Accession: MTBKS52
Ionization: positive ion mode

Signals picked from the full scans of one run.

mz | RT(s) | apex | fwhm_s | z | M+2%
324.336 | 991 | 2.4e2 | 4 | 1 | -
101.074 | 995 | 1.6e2 | 62 | - | -
413.276 | 998 | 7.2e2 | 4 | 1 | -
279.166 | 998 | 6.9e1 | 5 | - | -
391.293 | 999 | 6.3e2 | 5 | 1 | -
149.028 | 999 | 1.9e2 | 4 | - | -
803.547 | 999 | 1.5e2 | 4 | 1 | -
391.290 | 1000 | 6.3e2 | 3 | 1 | -
393.308 | 1001 | 2.4e2 | 4 | - | -
371.325 | 1001 | 7.9e1 | 3 | - | -
580.588 | 1001 | 6.0e1 | 7 | - | -
413.272 | 1009 | 1.2e2 | 3 | - | -
360.335 | 1018 | 8.2e1 | 5 | 1 | -
338.624 | 1019 | 5.0e2 | 3 | - | -
340.369 | 1019 | 2.9e2 | 5 | - | -
322.328 | 1019 | 2.0e2 | 3 | - | -
339.879 | 1019 | 1.1e2 | 2 | - | -
284.192 | 1019 | 9.8e1 | 4 | - | -
303.315 | 1019 | 8.7e1 | 3 | - | -
675.685 | 1019 | 4.5e3 | 4 | 1 | 11
339.336 | 1019 | 2.4e3 | 3 | - | -
338.782 | 1019 | 1.8e3 | 3 | - | -
338.885 | 1019 | 1.7e3 | 4 | - | -
321.320 | 1019 | 7.4e2 | 3 | - | -
406.335 | 1019 | 5.6e2 | 4 | - | -
374.313 | 1019 | 9.2e1 | 3 | 1 | -
697.664 | 1019 | 7.9e1 | 5 | 1 | -
392.323 | 1019 | 6.1e1 | 3 | - | -
193.165 | 1019 | 6.1e1 | 5 | - | -
228.203 | 1020 | 2.7e2 | 6 | - | -
266.182 | 1020 | 2.5e2 | 4 | - | -
226.193 | 1020 | 9.5e1 | 4 | - | -
312.334 | 1021 | 3.7e2 | 4 | 1 | -
250.184 | 1021 | 3.1e2 | 5 | - | -
622.628 | 1025 | 7.3e1 | 11 | - | -
580.591 | 1025 | 6.2e1 | 5 | - | -
578.574 | 1026 | 6.0e1 | 8 | - | -
708.521 | 1026 | 1.0e2 | 7 | 1 | -
742.506 | 1026 | 8.0e1 | 5 | - | -
606.609 | 1026 | 6.0e1 | 5 | - | -
